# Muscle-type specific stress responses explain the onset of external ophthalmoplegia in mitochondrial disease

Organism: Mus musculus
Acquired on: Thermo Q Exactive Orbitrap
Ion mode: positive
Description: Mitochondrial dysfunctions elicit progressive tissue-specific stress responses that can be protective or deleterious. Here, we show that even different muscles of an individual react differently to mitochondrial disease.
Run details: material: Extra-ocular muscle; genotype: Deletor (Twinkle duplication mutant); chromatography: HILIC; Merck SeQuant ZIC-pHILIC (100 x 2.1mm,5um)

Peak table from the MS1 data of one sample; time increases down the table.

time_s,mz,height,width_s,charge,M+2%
129,447.347,9.3e5,23,1,-
129,442.289,7.9e5,16,-,-
129,585.316,7.4e5,16,1,-
129,529.254,6.1e5,17,1,-
129,178.615,5.1e5,14,-,-
129,490.344,4.7e5,13,-,-
129,611.184,3.4e5,8,1,-
129,537.312,3.2e5,13,-,-
129,414.357,2.6e5,13,-,-
129,413.362,2.5e5,13,-,-
129,714.977,2.2e5,6,-,-
129,472.399,2.0e5,9,-,-
129,178.866,1.8e5,8,-,-
129,75.606,1.7e5,7,-,-
129,79.718,1.7e5,7,-,-
129,337.310,1.6e5,5,-,-
129,576.370,1.6e5,9,-,-
129,486.415,1.6e5,10,-,-
129,456.404,1.4e5,9,-,-
130,610.184,3.9e5,10,-,-
130,499.305,2.0e5,8,-,-
130,756.497,1.2e5,8,-,-
131,253.252,1.5e6,21,1,-
131,714.402,1.1e6,12,-,-
131,746.458,7.2e5,15,1,-
131,712.452,7.0e5,14,-,-
131,235.242,4.0e5,12,-,-
131,476.328,3.5e5,10,-,-
131,530.348,2.9e5,9,-,-
131,531.407,2.8e5,8,-,-
133,441.788,1.2e6,15,-,-
133,731.466,6.6e5,14,-,-
133,473.318,4.7e5,12,-,-
133,713.421,4.7e5,14,-,-
133,351.289,3.8e5,14,-,-
133,554.339,3.4e5,13,-,-
133,488.394,2.9e5,9,-,-
133,56.050,2.5e5,134,-,-
133,358.331,2.5e5,9,-,-
133,674.401,2.3e5,7,-,-
133,69.069,2.0e5,6,-,-
133,179.143,2.0e5,9,-,-
133,402.358,1.7e5,12,-,-
134,263.237,1.8e6,22,1,-
134,358.294,9.6e5,16,1,-
134,371.315,8.9e5,21,-,-
134,303.232,6.9e5,16,-,-
134,462.146,6.3e5,14,1,-
134,372.310,5.8e5,17,-,-
134,386.326,5.8e5,22,-,-
134,369.300,5.1e5,15,-,-
134,443.388,3.2e5,9,-,-
134,400.341,2.9e5,15,-,-
134,590.426,2.8e5,5,-,-
134,207.211,2.5e5,6,-,-
135,253.216,2.3e6,21,1,-
135,599.390,2.1e6,15,1,-
135,585.374,1.6e6,15,1,-
135,325.274,8.5e5,21,-,-
135,372.274,7.8e5,21,-,-
135,510.318,5.4e5,12,-,-
135,546.400,4.8e5,9,-,-
135,307.129,4.6e5,20,-,-
135,462.358,4.2e5,10,-,-
135,198.185,3.9e5,8,-,-
135,385.331,3.8e5,16,-,-
135,458.383,3.8e5,12,-,-
135,55.812,3.7e5,12,-,-
135,335.294,3.6e5,10,-,-
135,217.195,3.5e5,7,-,-
135,735.397,3.4e5,16,-,-
135,460.363,3.2e5,7,-,-
135,444.368,3.1e5,12,-,-
135,570.458,3.0e5,9,-,-
135,374.326,2.5e5,9,-,-
136,485.289,2.3e6,19,1,-
136,384.772,2.3e6,15,2,-
136,677.682,1.5e6,20,-,-
136,391.284,1.4e6,20,1,-
136,323.258,1.1e6,19,-,-
136,360.310,1.0e6,17,-,-
136,343.284,9.8e5,17,-,-
136,366.373,8.6e5,16,-,-
136,341.269,8.4e5,20,-,-
136,636.592,8.1e5,14,1,-
136,374.289,7.8e5,19,-,-
136,345.283,7.5e5,16,-,-
136,388.342,6.6e5,20,-,-
136,403.232,6.1e5,14,-,-
136,245.226,5.7e5,19,-,-
136,419.315,5.5e5,22,-,-
136,225.221,4.6e5,9,-,-
136,430.353,4.3e5,20,-,-
136,363.253,4.2e5,10,-,-
136,284.266,4.2e5,10,-,-
136,383.315,3.5e5,16,-,-
136,696.649,3.0e5,6,-,-
136,83.085,2.6e5,9,-,-
137,376.342,2.2e6,26,-,-
137,285.242,1.9e6,22,-,-
